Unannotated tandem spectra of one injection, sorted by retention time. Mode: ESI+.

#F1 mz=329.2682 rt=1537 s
> 219.121 | 3
> 220.199 | 31
> 237.260 | 10
> 238.187 | 71
> 255.234 | 12
> 256.030 | 41
> 312.197 | 100

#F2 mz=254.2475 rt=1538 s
> 94.939 | 6
> 108.975 | 9
> 128.017 | 6
> 134.958 | 11
> 149.015 | 16
> 163.083 | 10
> 219.115 | 82
> 220.162 | 76
> 237.171 | 100
> 238.186 | 81

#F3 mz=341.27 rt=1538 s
> 211.097 | 24
> 267.325 | 31
> 280.231 | 36
> 291.136 | 27
> 298.265 | 100
> 299.187 | 54
> 309.182 | 28
> 313.275 | 21
> 322.241 | 20
> 323.264 | 45

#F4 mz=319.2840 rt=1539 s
> 133.072 | 18
> 150.956 | 100
> 217.024 | 5
> 257.285 | 4
> 259.138 | 5
> 273.215 | 24
> 291.118 | 4
> 300.937 | 13
> 304.377 | 4
> 305.359 | 4

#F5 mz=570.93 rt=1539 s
> 316.879 | 100
> 335.228 | 3
> 473.335 | 14
> 552.536 | 8
> 553.244 | 13

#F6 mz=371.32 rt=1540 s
> 111.105 | 14
> 128.960 | 45
> 146.832 | 100
> 237.106 | 13
> 240.792 | 48
> 253.220 | 14
> 259.030 | 92
> 328.190 | 35
> 329.087 | 89
> 353.270 | 41

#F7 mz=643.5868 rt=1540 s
> 279.250 | 26
> 325.135 | 13
> 359.238 | 19
> 528.427 | 13
> 539.674 | 25
> 575.387 | 15
> 585.305 | 13
> 587.640 | 21
> 607.222 | 40
> 625.441 | 100

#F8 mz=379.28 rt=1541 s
> 173.185 | 5
> 189.202 | 7
> 203.091 | 22
> 242.975 | 5
> 245.160 | 13
> 259.254 | 8
> 269.251 | 58
> 287.153 | 100
> 311.126 | 7
> 361.241 | 89

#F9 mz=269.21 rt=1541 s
> 107.005 | 18
> 155.009 | 58
> 157.040 | 9
> 185.032 | 6
> 195.030 | 11
> 219.112 | 29
> 227.057 | 6
> 237.283 | 40
> 241.099 | 7
> 251.177 | 100

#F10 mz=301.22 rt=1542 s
> 159.091 | 15
> 165.967 | 11
> 173.026 | 100
> 187.223 | 8
> 201.017 | 10
> 241.039 | 16
> 245.102 | 7
> 255.056 | 100
> 265.310 | 23
> 283.067 | 60

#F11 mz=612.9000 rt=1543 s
> 422.855 | 20
> 458.956 | 18
> 461.003 | 17
> 494.860 | 18
> 496.897 | 32
> 574.752 | 26
> 576.835 | 100
> 578.122 | 11
> 593.880 | 16
> 594.417 | 14

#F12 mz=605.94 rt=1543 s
> 355.288 | 37
> 443.322 | 33
> 465.409 | 27
> 489.974 | 41
> 545.092 | 100
> 545.818 | 29
> 559.140 | 36
> 576.296 | 56
> 580.920 | 30
> 587.461 | 69

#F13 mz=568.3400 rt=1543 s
> 184.060 | 16
> 329.372 | 6
> 376.807 | 4
> 384.804 | 4
> 441.316 | 5
> 481.333 | 4
> 507.408 | 6
> 527.692 | 4
> 531.632 | 5
> 550.256 | 100

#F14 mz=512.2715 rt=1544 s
> 268.170 | 44
> 334.363 | 47
> 345.128 | 43
> 357.921 | 56
> 429.409 | 44
> 430.059 | 100
> 431.153 | 56
> 452.291 | 96
> 494.283 | 51
> 495.211 | 47

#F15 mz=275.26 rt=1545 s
> 88.959 | 34
> 107.042 | 100
> 168.913 | 16
> 192.982 | 12
> 201.158 | 16
> 215.239 | 17
> 233.205 | 12
> 239.262 | 11
> 257.008 | 40
> 260.187 | 9

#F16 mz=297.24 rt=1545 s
> 123.060 | 11
> 137.093 | 12
> 150.924 | 8
> 237.176 | 10
> 247.105 | 17
> 255.204 | 10
> 255.938 | 28
> 265.176 | 10
> 277.000 | 10
> 279.150 | 100

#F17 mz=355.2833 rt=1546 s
> 175.113 | 8
> 245.275 | 46
> 263.205 | 98
> 281.177 | 12
> 313.194 | 75
> 314.174 | 54
> 331.179 | 35
> 332.068 | 16
> 337.231 | 100
> 355.281 | 15

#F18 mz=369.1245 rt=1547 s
> 227.227 | 3
> 326.999 | 100
> 328.026 | 49

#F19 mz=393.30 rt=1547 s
> 149.003 | 22
> 151.064 | 22
> 196.188 | 25
> 223.259 | 21
> 275.013 | 19
> 281.190 | 100
> 333.186 | 23
> 351.363 | 25
> 357.142 | 18
> 375.143 | 62

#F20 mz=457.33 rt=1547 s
> 271.072 | 15
> 295.279 | 40
> 313.135 | 32
> 374.186 | 15
> 375.027 | 15
> 397.269 | 19
> 411.050 | 63
> 411.770 | 20
> 425.160 | 16
> 439.202 | 100

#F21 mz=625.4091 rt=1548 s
> 259.180 | 17
> 291.163 | 76
> 357.119 | 100
> 373.177 | 23
> 375.089 | 7
> 391.065 | 9
> 542.436 | 7
> 545.113 | 9
> 589.304 | 9
> 607.186 | 22

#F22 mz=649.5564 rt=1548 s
> 369.219 | 35
> 559.298 | 47
> 561.316 | 31
> 575.504 | 100
> 576.010 | 48
> 589.460 | 34
> 613.282 | 56
> 620.232 | 54
> 630.860 | 67
> 631.470 | 31

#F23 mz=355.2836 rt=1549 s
> 246.295 | 67
> 263.196 | 20
> 264.218 | 74
> 266.233 | 11
> 282.016 | 10
> 314.217 | 27
> 315.164 | 39
> 333.201 | 13
> 337.318 | 17
> 338.246 | 100

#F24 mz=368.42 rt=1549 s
> 327.034 | 100

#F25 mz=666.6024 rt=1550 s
> 364.327 | 10
> 487.418 | 11
> 547.449 | 15
> 597.994 | 10
> 606.286 | 87
> 607.336 | 100
> 611.605 | 11
> 620.435 | 18
> 630.387 | 11
> 648.511 | 37

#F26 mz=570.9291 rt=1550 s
> 316.942 | 30
> 317.789 | 18
> 318.906 | 100
> 331.258 | 5
> 492.389 | 4
> 519.247 | 5
> 537.314 | 3
> 543.416 | 5
> 554.603 | 17
> 555.516 | 10

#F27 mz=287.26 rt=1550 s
> 95.064 | 7
> 199.164 | 10
> 227.139 | 9
> 244.243 | 15
> 245.073 | 18
> 246.023 | 15
> 259.146 | 15
> 269.191 | 100
> 270.256 | 6
> 273.310 | 12

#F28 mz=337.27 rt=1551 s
> 135.122 | 23
> 147.143 | 17
> 149.027 | 23
> 161.060 | 32
> 163.152 | 31
> 178.967 | 22
> 245.209 | 41
> 263.176 | 45
> 301.048 | 18
> 319.165 | 100

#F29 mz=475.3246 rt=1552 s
> 295.267 | 2
> 394.379 | 2
> 414.349 | 5
> 419.204 | 1
> 432.228 | 6
> 433.044 | 4
> 456.462 | 6
> 457.392 | 15
> 458.357 | 3
> 475.320 | 100

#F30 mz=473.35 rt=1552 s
> 134.938 | 7
> 295.022 | 54
> 315.271 | 5
> 413.228 | 100
> 430.408 | 7
> 431.200 | 82
> 443.016 | 4
> 455.265 | 11
> 455.878 | 6
> 473.350 | 27

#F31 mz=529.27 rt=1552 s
> 223.100 | 30
> 254.295 | 40
> 285.268 | 65
> 303.283 | 57
> 345.316 | 24
> 447.445 | 26
> 488.184 | 24
> 493.444 | 25
> 511.466 | 100
> 520.313 | 32

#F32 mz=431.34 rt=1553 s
> 345.129 | 3
> 363.259 | 4
> 413.289 | 100

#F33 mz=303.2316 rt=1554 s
> 161.049 | 16
> 175.193 | 23
> 189.074 | 17
> 207.089 | 25
> 221.201 | 16
> 243.186 | 17
> 257.163 | 23
> 267.145 | 45
> 285.141 | 100
> 303.228 | 18

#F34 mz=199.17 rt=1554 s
> 68.921 | 13
> 82.970 | 8
> 83.904 | 6
> 95.046 | 4
> 97.088 | 9
> 110.967 | 100
> 128.118 | 3
> 157.106 | 6
> 171.175 | 4
> 181.087 | 27

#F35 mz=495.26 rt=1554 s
> 157.076 | 3
> 205.081 | 3
> 317.243 | 7
> 333.090 | 13
> 334.162 | 21
> 335.255 | 4
> 383.145 | 100
> 435.304 | 3
> 453.060 | 6
> 477.331 | 5

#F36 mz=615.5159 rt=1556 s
> 239.078 | 4
> 243.005 | 5
> 257.245 | 6
> 267.175 | 25
> 285.161 | 19
> 361.032 | 7
> 555.218 | 4
> 569.032 | 4
> 583.560 | 5
> 597.498 | 100

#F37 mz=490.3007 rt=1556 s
> 212.014 | 19
> 317.187 | 13
> 331.216 | 12
> 374.118 | 16
> 408.082 | 12
> 413.073 | 15
> 431.415 | 10
> 471.532 | 12
> 472.246 | 37
> 473.248 | 100

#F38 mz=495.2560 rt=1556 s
> 156.989 | 8
> 318.231 | 6
> 332.995 | 9
> 334.207 | 31
> 335.073 | 40
> 336.256 | 11
> 383.096 | 73
> 384.056 | 100
> 478.366 | 11
> 479.355 | 9

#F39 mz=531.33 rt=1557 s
> 218.216 | 26
> 389.087 | 28
> 449.317 | 29
> 463.312 | 37
> 473.371 | 71
> 486.231 | 40
> 495.295 | 60
> 512.758 | 100
> 513.329 | 44
> 513.987 | 39

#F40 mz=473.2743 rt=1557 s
> 134.960 | 19
> 136.039 | 3
> 277.108 | 8
> 295.073 | 100
> 296.109 | 22
> 413.255 | 8
> 414.258 | 3
> 431.302 | 8
> 456.309 | 4

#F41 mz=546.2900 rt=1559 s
> 302.875 | 10
> 328.361 | 7
> 362.985 | 6
> 428.202 | 6
> 473.225 | 22
> 500.585 | 11
> 504.494 | 20
> 511.152 | 25
> 527.213 | 8
> 528.737 | 100

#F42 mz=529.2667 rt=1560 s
> 286.279 | 43
> 297.903 | 17
> 303.144 | 21
> 304.005 | 66
> 359.051 | 18
> 437.214 | 17
> 489.028 | 18
> 494.087 | 40
> 511.496 | 31
> 512.361 | 100

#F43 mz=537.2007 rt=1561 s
> 359.184 | 74
> 409.105 | 54
> 411.119 | 81
> 432.414 | 61
> 476.571 | 100
> 477.368 | 57
> 491.296 | 97
> 501.674 | 60
> 518.541 | 67
> 519.606 | 97

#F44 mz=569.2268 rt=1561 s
> 184.181 | 13
> 404.360 | 10
> 407.157 | 10
> 430.927 | 9
> 481.201 | 11
> 486.073 | 8
> 509.370 | 10
> 541.295 | 22
> 550.394 | 100
> 551.273 | 53

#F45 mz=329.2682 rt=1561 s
> 195.133 | 7
> 217.196 | 5
> 219.209 | 24
> 237.173 | 62
> 255.085 | 76
> 268.792 | 5
> 273.172 | 6
> 287.099 | 5
> 288.021 | 5
> 311.157 | 100

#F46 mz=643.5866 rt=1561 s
> 364.891 | 26
> 501.291 | 17
> 513.580 | 9
> 515.503 | 10
> 575.068 | 23
> 577.385 | 9
> 605.072 | 71
> 607.214 | 100
> 625.379 | 50
> 626.330 | 18

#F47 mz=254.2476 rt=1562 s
> 121.085 | 6
> 123.040 | 10
> 125.118 | 8
> 134.992 | 7
> 149.100 | 12
> 163.188 | 12
> 198.113 | 7
> 213.034 | 9
> 219.161 | 99
> 237.126 | 100

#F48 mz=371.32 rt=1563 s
> 110.900 | 12
> 128.935 | 48
> 146.890 | 51
> 241.190 | 21
> 258.963 | 100
> 327.247 | 16
> 328.152 | 12
> 329.074 | 29
> 353.203 | 14
> 354.147 | 24

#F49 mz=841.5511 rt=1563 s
> 443.414 | 21
> 571.072 | 23
> 583.466 | 24
> 594.832 | 20
> 713.242 | 39
> 783.328 | 21
> 798.541 | 34
> 802.963 | 25
> 823.145 | 100
> 823.698 | 20

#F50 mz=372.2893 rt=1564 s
> 128.875 | 9
> 146.935 | 17
> 203.115 | 13
> 259.085 | 20
> 260.163 | 14
> 271.178 | 26
> 273.116 | 10
> 313.264 | 15
> 327.205 | 100
> 354.303 | 21

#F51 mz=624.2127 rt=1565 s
> 218.893 | 15
> 369.226 | 18
> 459.296 | 15
> 471.406 | 17
> 534.443 | 20
> 549.760 | 59
> 562.994 | 22
> 564.266 | 35
> 577.213 | 16
> 606.275 | 100

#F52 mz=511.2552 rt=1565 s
> 191.116 | 60
> 211.228 | 97
> 229.257 | 74
> 285.220 | 100
> 327.215 | 82
> 333.177 | 49
> 429.120 | 31
> 430.369 | 38
> 431.429 | 29
> 493.376 | 95

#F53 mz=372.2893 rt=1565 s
> 146.978 | 19
> 203.042 | 18
> 259.190 | 15
> 260.133 | 15
> 271.118 | 18
> 313.369 | 13
> 327.235 | 100
> 328.205 | 36
> 354.339 | 37
> 355.220 | 17

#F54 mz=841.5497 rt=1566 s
> 380.391 | 29
> 469.059 | 62
> 472.511 | 23
> 525.402 | 34
> 598.727 | 33
> 724.919 | 15
> 773.745 | 21
> 782.217 | 31
> 784.811 | 52
> 824.423 | 100

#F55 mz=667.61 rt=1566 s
> 314.203 | 16
> 389.351 | 16
> 537.228 | 15
> 547.441 | 32
> 595.339 | 14
> 607.286 | 100
> 608.260 | 47
> 615.878 | 18
> 626.311 | 20
> 649.433 | 27

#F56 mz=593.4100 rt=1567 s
> 265.032 | 17
> 352.173 | 28
> 456.779 | 13
> 463.132 | 17
> 483.493 | 12
> 501.344 | 19
> 533.299 | 31
> 557.297 | 48
> 574.461 | 69
> 575.328 | 100

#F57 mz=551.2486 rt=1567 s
> 272.707 | 7
> 302.260 | 6
> 325.214 | 100
> 326.401 | 39
> 491.050 | 14
> 505.348 | 7
> 521.384 | 5
> 533.227 | 46
> 534.234 | 28
> 543.218 | 36

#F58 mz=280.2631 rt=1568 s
> 149.165 | 3
> 165.002 | 4
> 170.129 | 3
> 184.138 | 5
> 189.222 | 3
> 245.153 | 51
> 263.192 | 100

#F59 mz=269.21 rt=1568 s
> 95.063 | 4
> 106.906 | 28
> 154.977 | 58
> 163.000 | 10
> 226.193 | 4
> 227.085 | 7
> 228.062 | 5
> 233.099 | 9
> 237.172 | 8
> 251.024 | 100

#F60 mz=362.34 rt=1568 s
> 245.239 | 50
> 263.309 | 28
> 280.066 | 100
> 292.346 | 19
> 294.248 | 18
> 303.195 | 29
> 305.679 | 21
> 321.047 | 60
> 344.126 | 27
> 347.022 | 18

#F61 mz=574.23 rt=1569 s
> 270.898 | 100
> 272.020 | 24
> 273.163 | 23
> 318.725 | 61
> 320.075 | 23
> 321.010 | 20
> 344.948 | 32
> 364.344 | 47
> 555.161 | 27
> 556.181 | 34

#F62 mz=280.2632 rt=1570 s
> 134.037 | 3
> 150.081 | 4
> 171.088 | 4
> 199.085 | 5
> 245.174 | 5
> 246.193 | 57
> 263.225 | 17
> 264.203 | 100

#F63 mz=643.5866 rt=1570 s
> 325.266 | 40
> 380.877 | 32
> 413.287 | 55
> 450.399 | 43
> 507.740 | 100
> 525.339 | 48
> 608.321 | 32
> 616.022 | 51
> 626.553 | 82
> 627.723 | 36

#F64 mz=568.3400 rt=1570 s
> 373.966 | 14
> 384.729 | 17
> 430.778 | 15
> 434.483 | 15
> 486.235 | 16
> 486.914 | 15
> 533.461 | 11
> 539.222 | 14
> 540.057 | 13
> 550.446 | 100

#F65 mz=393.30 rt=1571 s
> 150.063 | 58
> 150.966 | 38
> 233.223 | 17
> 246.990 | 19
> 273.307 | 20
> 281.183 | 100
> 287.347 | 13
> 357.319 | 16
> 375.215 | 99
> 376.675 | 18

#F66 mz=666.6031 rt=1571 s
> 315.242 | 26
> 351.958 | 11
> 419.470 | 23
> 453.155 | 18
> 501.183 | 13
> 534.147 | 16
> 543.411 | 11
> 606.333 | 37
> 607.408 | 100
> 649.505 | 14

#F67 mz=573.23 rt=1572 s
> 270.975 | 32
> 316.996 | 13
> 317.919 | 7
> 318.926 | 100
> 319.881 | 12
> 345.001 | 4
> 410.238 | 4
> 536.980 | 5
> 539.250 | 7
> 555.307 | 29

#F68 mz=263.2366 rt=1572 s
> 80.994 | 6
> 94.989 | 9
> 120.950 | 10
> 122.996 | 6
> 163.080 | 13
> 165.046 | 8
> 174.940 | 6
> 189.049 | 10
> 221.196 | 7
> 245.205 | 100

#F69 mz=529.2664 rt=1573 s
> 285.332 | 50
> 302.957 | 34
> 393.434 | 12
> 461.073 | 17
> 471.421 | 11
> 482.994 | 26
> 497.228 | 15
> 501.090 | 13
> 510.288 | 18
> 511.278 | 100

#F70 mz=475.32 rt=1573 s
> 295.191 | 10
> 296.985 | 9
> 365.291 | 7
> 414.340 | 34
> 415.280 | 17
> 432.412 | 32
> 433.268 | 26
> 456.333 | 27
> 457.365 | 100
> 458.250 | 27

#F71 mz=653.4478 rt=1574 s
> 327.072 | 10
> 383.316 | 10
> 384.143 | 14
> 440.965 | 9
> 491.203 | 11
> 612.175 | 100
> 617.286 | 12
> 629.414 | 25
> 634.782 | 18
> 635.329 | 9

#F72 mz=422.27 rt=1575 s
> 120.949 | 31
> 205.972 | 10
> 217.073 | 100
> 232.044 | 5
> 328.190 | 34

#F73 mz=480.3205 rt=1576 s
> 319.263 | 27
> 367.170 | 82
> 374.226 | 18
> 380.296 | 20
> 434.195 | 31
> 452.219 | 25
> 461.382 | 62
> 462.256 | 100
> 463.042 | 53
> 471.231 | 33

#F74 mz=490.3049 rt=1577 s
> 239.289 | 14
> 337.212 | 58
> 389.322 | 20
> 422.227 | 100
> 423.414 | 18
> 453.361 | 17
> 463.261 | 31
> 471.299 | 29
> 472.110 | 53
> 473.163 | 17

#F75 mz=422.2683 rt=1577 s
> 121.019 | 37
> 122.006 | 4
> 206.121 | 9
> 217.115 | 100
> 218.045 | 19
> 328.168 | 28
> 329.226 | 11

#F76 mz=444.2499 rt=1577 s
> 266.185 | 27
> 267.150 | 26
> 297.236 | 28
> 398.185 | 43
> 400.295 | 30
> 407.914 | 34
> 416.290 | 34
> 425.357 | 66
> 426.147 | 100
> 427.160 | 48

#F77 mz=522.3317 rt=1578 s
> 248.192 | 24
> 413.074 | 19
> 461.544 | 24
> 462.257 | 39
> 463.498 | 19
> 477.220 | 43
> 479.811 | 18
> 503.170 | 23
> 504.295 | 100
> 505.276 | 92

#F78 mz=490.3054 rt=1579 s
> 211.138 | 63
> 337.219 | 57
> 338.370 | 31
> 371.361 | 46
> 408.189 | 48
> 409.302 | 46
> 422.998 | 100
> 459.106 | 47
> 473.317 | 87
> 474.345 | 49

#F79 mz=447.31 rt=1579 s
> 170.963 | 6
> 293.101 | 82
> 294.204 | 16
> 333.186 | 10
> 366.269 | 15
> 402.106 | 5
> 429.295 | 18
> 430.109 | 10
> 431.039 | 5
> 447.316 | 100

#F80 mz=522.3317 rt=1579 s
> 285.235 | 23
> 373.976 | 24
> 385.229 | 22
> 461.129 | 23
> 486.198 | 24
> 491.117 | 25
> 495.511 | 33
> 504.910 | 26
> 505.494 | 100
> 514.271 | 33

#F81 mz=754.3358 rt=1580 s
> 492.969 | 7
> 548.685 | 4
> 549.204 | 100
> 643.010 | 24
> 694.293 | 4

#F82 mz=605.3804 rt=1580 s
> 259.246 | 15
> 271.290 | 6
> 339.045 | 4
> 357.298 | 100
> 377.323 | 7
> 545.072 | 5
> 545.625 | 7
> 560.151 | 5
> 586.355 | 6
> 587.322 | 14

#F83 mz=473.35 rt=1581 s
> 135.016 | 6
> 295.215 | 58
> 311.005 | 4
> 377.262 | 4
> 392.232 | 4
> 413.288 | 65
> 427.395 | 4
> 431.207 | 100
> 454.908 | 5
> 455.415 | 12

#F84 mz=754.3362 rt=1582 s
> 494.152 | 7
> 549.092 | 36
> 550.089 | 100
> 642.874 | 3
> 643.620 | 6
> 644.158 | 21

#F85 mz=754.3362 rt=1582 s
> 495.087 | 8
> 549.135 | 19
> 550.135 | 96
> 551.118 | 100
> 643.993 | 14
> 645.073 | 33
> 681.609 | 4
> 695.308 | 8

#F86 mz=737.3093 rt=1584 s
> 549.252 | 22
> 595.362 | 24
> 624.806 | 13
> 642.149 | 42
> 643.324 | 26
> 675.740 | 19
> 677.367 | 100
> 700.273 | 28
> 718.856 | 14
> 719.448 | 20

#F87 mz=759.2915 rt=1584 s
> 544.618 | 59
> 587.524 | 81
> 623.151 | 81
> 639.475 | 64
> 655.408 | 34
> 660.676 | 85
> 677.531 | 44
> 683.085 | 51
> 699.406 | 100
> 742.245 | 66

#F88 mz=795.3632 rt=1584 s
> 613.520 | 32
> 673.083 | 31
> 674.361 | 100
> 691.531 | 33
> 709.685 | 31
> 734.441 | 42
> 735.294 | 92
> 759.289 | 21
> 763.648 | 28
> 776.840 | 66

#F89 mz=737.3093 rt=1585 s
> 438.283 | 45
> 498.322 | 33
> 597.411 | 30
> 677.398 | 54
> 678.208 | 65
> 678.733 | 46
> 691.876 | 41
> 706.482 | 39
> 719.417 | 45
> 720.568 | 100

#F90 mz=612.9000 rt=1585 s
> 458.904 | 35
> 460.866 | 8
> 494.876 | 7
> 496.901 | 7
> 538.852 | 10
> 552.435 | 8
> 570.044 | 13
> 574.978 | 35
> 576.830 | 100
> 595.001 | 9

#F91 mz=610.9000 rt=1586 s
> 420.891 | 5
> 456.906 | 7
> 458.930 | 27
> 494.903 | 10
> 538.672 | 6
> 550.429 | 10
> 551.194 | 7
> 572.732 | 29
> 574.787 | 100
> 593.123 | 5

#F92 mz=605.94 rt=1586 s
> 357.214 | 16
> 365.394 | 22
> 517.129 | 15
> 545.300 | 50
> 559.285 | 14
> 559.950 | 17
> 561.449 | 13
> 570.132 | 15
> 587.808 | 27
> 588.862 | 100

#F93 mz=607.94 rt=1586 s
> 385.159 | 18
> 403.386 | 16
> 487.314 | 23
> 525.216 | 20
> 547.228 | 58
> 548.230 | 30
> 563.277 | 24
> 589.498 | 66
> 590.406 | 100
> 590.980 | 63

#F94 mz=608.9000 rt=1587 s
> 420.988 | 5
> 456.903 | 24
> 492.880 | 7
> 529.092 | 9
> 536.687 | 13
> 548.595 | 8
> 549.412 | 12
> 572.331 | 5
> 572.874 | 100
> 591.382 | 9

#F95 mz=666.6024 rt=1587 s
> 299.130 | 9
> 410.450 | 8
> 487.373 | 9
> 514.398 | 9
> 547.542 | 17
> 585.221 | 12
> 607.252 | 100
> 608.244 | 15
> 609.017 | 18
> 623.403 | 10

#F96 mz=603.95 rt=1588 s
> 367.275 | 17
> 383.221 | 28
> 489.138 | 18
> 490.306 | 19
> 511.285 | 51
> 557.377 | 22
> 561.393 | 21
> 585.255 | 100
> 585.878 | 21
> 586.693 | 64

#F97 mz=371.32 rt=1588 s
> 110.895 | 11
> 128.933 | 60
> 146.878 | 64
> 240.209 | 7
> 240.830 | 30
> 258.968 | 100
> 328.036 | 9
> 329.248 | 26
> 353.049 | 21
> 354.715 | 7

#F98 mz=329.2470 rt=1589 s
> 187.101 | 14
> 201.116 | 18
> 207.105 | 12
> 215.076 | 17
> 227.212 | 11
> 237.256 | 13
> 269.144 | 18
> 283.198 | 13
> 293.208 | 32
> 311.211 | 100

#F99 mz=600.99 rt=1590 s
> 357.377 | 36
> 399.227 | 39
> 451.031 | 37
> 470.483 | 37
> 474.700 | 43
> 515.473 | 39
> 541.429 | 44
> 565.095 | 58
> 582.324 | 100
> 582.842 | 95

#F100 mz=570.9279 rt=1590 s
> 316.924 | 100
> 447.368 | 4
> 475.210 | 3
> 515.094 | 4
> 525.341 | 4
> 552.195 | 7
> 552.716 | 18
> 553.385 | 14
> 556.212 | 4

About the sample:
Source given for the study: sea water
Instrument: TSQ Vantage (Thermo Scientific)
Method: reverse phase LC, TSQ Vantage SRM, ESI
Material: surface seawater
Setting: coastal bay, surface water
Dataset: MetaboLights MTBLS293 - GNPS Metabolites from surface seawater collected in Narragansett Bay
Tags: sea water
